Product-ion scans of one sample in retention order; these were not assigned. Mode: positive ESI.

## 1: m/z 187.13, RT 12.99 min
Strong [above 50% of base peak] at m/z 88.022 104.993 187.127.
Weak [below 15%] at m/z 83.086 105.049 142.069 163.019 181.029.

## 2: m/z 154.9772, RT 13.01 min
Strong [above 50% of base peak] at m/z 131.962 149.972.
Medium [15-50%] at m/z 110.072.
Weak [below 15%] at m/z 58.066 69.962 95.061 110.988 150.975 154.978.

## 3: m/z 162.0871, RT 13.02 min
Strong [above 50% of base peak] at m/z 145.061.
Medium [15-50%] at m/z 118.050 162.088.
Weak [below 15%] at m/z 73.041 102.067 105.034 146.065.

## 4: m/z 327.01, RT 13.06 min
Strong [above 50% of base peak] at m/z 98.985 174.993.
Medium [15-50%] at m/z 251.001.
Weak [below 15%] at m/z 327.010.

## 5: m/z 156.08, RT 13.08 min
Strong [above 50% of base peak] at m/z 110.072.
Medium [15-50%] at m/z 149.972 156.077.
Weak [below 15%] at m/z 83.061 95.061 111.056 111.075 131.962.

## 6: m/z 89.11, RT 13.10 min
Strong [above 50% of base peak] at m/z 72.082.
Medium [15-50%] at m/z 70.066 72.045.
Weak [below 15%] at m/z 73.085.

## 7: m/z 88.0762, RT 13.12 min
Strong [above 50% of base peak] at m/z 88.077.
Medium [15-50%] at m/z 70.066 72.082.
Weak [below 15%] at m/z 72.045.

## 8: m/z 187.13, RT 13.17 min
Strong [above 50% of base peak] at m/z 88.022 104.993 187.127.
Weak [below 15%] at m/z 83.087 105.049 130.939 142.069.

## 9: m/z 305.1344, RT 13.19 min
Strong [above 50% of base peak] at m/z 186.077 305.135.
Medium [15-50%] at m/z 269.114.
Weak [below 15%] at m/z 64.978 104.993 111.118 113.060 187.081 211.108 219.175 222.967 241.120 259.130 270.115.

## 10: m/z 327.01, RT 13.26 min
Strong [above 50% of base peak] at m/z 98.985 174.993.
Medium [15-50%] at m/z 251.001.
Weak [below 15%] at m/z 309.106 327.010.

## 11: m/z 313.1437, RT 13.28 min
Strong [above 50% of base peak] at m/z 91.055 149.024.
Weak [below 15%] at m/z 92.058 205.087 272.970 289.952.

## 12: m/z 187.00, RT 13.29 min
Strong [above 50% of base peak] at m/z 88.022 104.993.
Weak [below 15%] at m/z 83.086 142.069 163.019 181.030.

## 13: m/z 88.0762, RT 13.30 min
Strong [above 50% of base peak] at m/z 88.077.
Medium [15-50%] at m/z 70.066 72.082.
Weak [below 15%] at m/z 72.045.

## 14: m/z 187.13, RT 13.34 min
Strong [above 50% of base peak] at m/z 88.022 104.993 187.127.
Weak [below 15%] at m/z 83.086 105.049 142.069 163.019 181.029.

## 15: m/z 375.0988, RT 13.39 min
Strong [above 50% of base peak] at m/z 199.045.
Medium [15-50%] at m/z 83.023 139.012.
Weak [below 15%] at m/z 200.048.

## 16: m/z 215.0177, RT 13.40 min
Strong [above 50% of base peak] at m/z 98.996.
Medium [15-50%] at m/z 74.097.
Weak [below 15%] at m/z 62.061 111.076 116.054 127.113 139.016 143.132 161.041 197.094 215.019.

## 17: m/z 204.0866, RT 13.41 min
Strong [above 50% of base peak] at m/z 204.087.
Medium [15-50%] at m/z 114.056 158.082.
Weak [below 15%] at m/z 70.066 102.056 103.040 149.024 159.085 163.969 186.076.

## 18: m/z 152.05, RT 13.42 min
Strong [above 50% of base peak] at m/z 152.048.
Medium [15-50%] at m/z 59.074.
Weak [below 15%] at m/z 58.066 59.050 89.061 134.019 134.061.

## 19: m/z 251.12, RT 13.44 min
Strong [above 50% of base peak] at m/z 241.988.
Medium [15-50%] at m/z 223.978.
Weak [below 15%] at m/z 59.050 98.985 104.108.

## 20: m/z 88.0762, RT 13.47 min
Strong [above 50% of base peak] at m/z 88.077.
Medium [15-50%] at m/z 70.066.
Weak [below 15%] at m/z 72.045 72.082.

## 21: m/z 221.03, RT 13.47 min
Strong [above 50% of base peak] at m/z 160.994.
Medium [15-50%] at m/z 117.988 158.013.
Weak [below 15%] at m/z 87.978 98.976 105.004 116.987 134.997 140.002 176.092 180.979 205.160 221.026.

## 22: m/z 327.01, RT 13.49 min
Strong [above 50% of base peak] at m/z 98.985 174.993.
Medium [15-50%] at m/z 251.001.
Weak [below 15%] at m/z 327.006.

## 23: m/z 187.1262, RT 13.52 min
Strong [above 50% of base peak] at m/z 88.022 187.127.
Medium [15-50%] at m/z 104.993.
Weak [below 15%] at m/z 83.086 105.049 142.069.

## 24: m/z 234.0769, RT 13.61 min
Strong [above 50% of base peak] at m/z 144.994 234.078.
Medium [15-50%] at m/z 112.074 217.108.
Weak [below 15%] at m/z 72.082 88.023 102.067 173.082 179.107 217.087.

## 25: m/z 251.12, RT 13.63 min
Strong [above 50% of base peak] at m/z 241.988.
Medium [15-50%] at m/z 223.978.
Weak [below 15%] at m/z 59.050 87.045 93.055 98.985 104.108 160.968.

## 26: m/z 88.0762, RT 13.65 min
Strong [above 50% of base peak] at m/z 88.077.
Medium [15-50%] at m/z 70.066 72.082.
Weak [below 15%] at m/z 72.045.

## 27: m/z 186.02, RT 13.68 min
Strong [above 50% of base peak] at m/z 88.022.
Medium [15-50%] at m/z 104.993 158.013 163.019 181.029.
Weak [below 15%] at m/z 80.989 83.086 94.054 101.921 102.969 107.915 124.009 130.940 140.003 142.070 148.957.

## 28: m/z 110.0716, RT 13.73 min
Strong [above 50% of base peak] at m/z 110.072.
Medium [15-50%] at m/z 70.041 83.061 93.046.
Weak [below 15%] at m/z 55.056 56.051 67.055 69.071 81.046 82.053.

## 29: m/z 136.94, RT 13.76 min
Strong [above 50% of base peak] at m/z 136.022.
Weak [below 15%] at m/z 136.062 137.026 137.073.

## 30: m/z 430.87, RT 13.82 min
Strong [above 50% of base peak] at m/z 136.941 234.918.
Medium [15-50%] at m/z 332.895.
Weak [below 15%] at m/z 235.921.

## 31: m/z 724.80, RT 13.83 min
Strong [above 50% of base peak] at m/z 136.941 234.918 332.895.
Medium [15-50%] at m/z 528.850.
Weak [below 15%] at m/z 333.899 430.873 626.827.

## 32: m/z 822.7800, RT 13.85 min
Strong [above 50% of base peak] at m/z 234.918 332.895.
Medium [15-50%] at m/z 136.941 430.873 528.850 626.827.
Weak [below 15%] at m/z 333.899 529.854.

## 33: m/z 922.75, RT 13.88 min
Strong [above 50% of base peak] at m/z 136.941 234.918 332.895.
Medium [15-50%] at m/z 236.916 334.893 528.850 530.848 626.827 628.826.
Weak [below 15%] at m/z 138.939 235.921 333.899 430.873 432.871 529.854 627.830 629.827 726.808.

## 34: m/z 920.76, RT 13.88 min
Strong [above 50% of base peak] at m/z 234.918 332.895 626.827.
Medium [15-50%] at m/z 136.941 430.873 528.850.
Weak [below 15%] at m/z 235.921 333.899 627.830 724.806.

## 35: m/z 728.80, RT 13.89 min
Strong [above 50% of base peak] at m/z 136.941 234.918 236.916 334.894.
Medium [15-50%] at m/z 138.939 238.914 332.895 336.892 530.849 532.848.
Weak [below 15%] at m/z 137.944 140.936 235.922 237.893 237.919 333.899 335.898 430.874 432.872 434.869 528.851 529.852 531.853 628.824 629.822 630.824.

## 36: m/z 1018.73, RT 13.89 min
Strong [above 50% of base peak] at m/z 234.918 332.895 626.827.
Medium [15-50%] at m/z 136.941 430.873 528.850.
Weak [below 15%] at m/z 235.921 333.900 627.830 724.805 822.782.

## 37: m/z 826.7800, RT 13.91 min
Strong [above 50% of base peak] at m/z 136.941 234.918 236.916 334.894.
Medium [15-50%] at m/z 138.939 332.895 336.892 530.849 532.847 628.826 630.824.
Weak [below 15%] at m/z 137.944 235.921 237.920 238.914 333.899 335.898 430.872 432.871 434.871 528.849 529.856 531.853 626.822 629.828.

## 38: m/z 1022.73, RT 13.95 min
Strong [above 50% of base peak] at m/z 234.918 236.916 332.895 334.893.
Medium [15-50%] at m/z 136.941 138.939 432.871 528.851 530.848 532.847 628.825 630.824.
Weak [below 15%] at m/z 235.922 238.914 333.898 335.898 336.892 430.873 434.870 529.853 531.850 626.828 627.830 629.829 726.799 728.798 824.770 826.779.

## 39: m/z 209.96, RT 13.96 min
Strong [above 50% of base peak] at m/z 209.957.
Medium [15-50%] at m/z 94.931 192.931.
Weak [below 15%] at m/z 112.897 204.891.

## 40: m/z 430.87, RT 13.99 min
Strong [above 50% of base peak] at m/z 136.941 234.918.
Medium [15-50%] at m/z 332.895.
Weak [below 15%] at m/z 235.921.

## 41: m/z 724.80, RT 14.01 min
Strong [above 50% of base peak] at m/z 136.941 234.918 332.895.
Medium [15-50%] at m/z 528.850.
Weak [below 15%] at m/z 430.873 529.853 626.827.

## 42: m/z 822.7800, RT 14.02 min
Strong [above 50% of base peak] at m/z 136.941 234.918 332.895 528.850.
Medium [15-50%] at m/z 626.828.
Weak [below 15%] at m/z 333.899 430.873 529.855.

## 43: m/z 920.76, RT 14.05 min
Strong [above 50% of base peak] at m/z 234.918 332.895 626.827.
Medium [15-50%] at m/z 136.941 430.872 528.850.
Weak [below 15%] at m/z 333.898 529.852 627.831 724.803.

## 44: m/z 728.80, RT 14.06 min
Strong [above 50% of base peak] at m/z 136.941 234.918 236.916 334.893.
Medium [15-50%] at m/z 138.939 332.895 336.892 530.849 532.848.
Weak [below 15%] at m/z 137.944 140.937 176.876 235.921 237.919 238.914 333.899 335.898 430.873 432.872 433.876 434.869 528.850 529.854 531.853 533.852 628.828 629.827 630.824.

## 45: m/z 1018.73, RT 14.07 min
Strong [above 50% of base peak] at m/z 234.918 332.895 626.827.
Medium [15-50%] at m/z 136.941 430.872 528.850.
Weak [below 15%] at m/z 333.898 529.853 627.829 724.804 822.782.

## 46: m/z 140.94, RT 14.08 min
Strong [above 50% of base peak] at m/z 98.976 112.088 116.987 134.997.
Medium [15-50%] at m/z 85.077.
Weak [below 15%] at m/z 55.082 88.873 98.072 109.914 116.139.

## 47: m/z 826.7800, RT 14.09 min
Strong [above 50% of base peak] at m/z 136.941 234.918 236.916 332.895 334.894 530.848.
Medium [15-50%] at m/z 138.939 336.892 532.848 628.825 630.824.
Weak [below 15%] at m/z 137.944 235.922 237.920 238.914 333.898 335.898 430.871 432.871 433.873 434.871 528.850 529.853 531.853 626.825 629.829.

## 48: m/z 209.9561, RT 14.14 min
Strong [above 50% of base peak] at m/z 94.930 209.957.
Medium [15-50%] at m/z 192.932.
Weak [below 15%] at m/z 70.091 112.896 178.921.

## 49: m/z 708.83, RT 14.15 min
Strong [above 50% of base peak] at m/z 136.941 234.918 316.921 332.895 512.876.
Medium [15-50%] at m/z 218.944 414.899 610.853.
Weak [below 15%] at m/z 430.871 528.851.

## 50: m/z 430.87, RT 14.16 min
Strong [above 50% of base peak] at m/z 136.941 234.918.
Medium [15-50%] at m/z 332.895.
Weak [below 15%] at m/z 235.921.

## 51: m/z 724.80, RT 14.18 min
Strong [above 50% of base peak] at m/z 136.941 234.918 332.895.
Medium [15-50%] at m/z 528.850.
Weak [below 15%] at m/z 333.899 430.872 529.854 626.827.

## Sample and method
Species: Avena barbata
Acquired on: Q Exactive
Preparation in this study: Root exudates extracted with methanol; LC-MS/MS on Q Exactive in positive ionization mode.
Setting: hydroponic culture
Method: positive mode, MS/MS, Q Exactive
Time: 6 weeks
Extract: methanol
Material: root exudate
Project: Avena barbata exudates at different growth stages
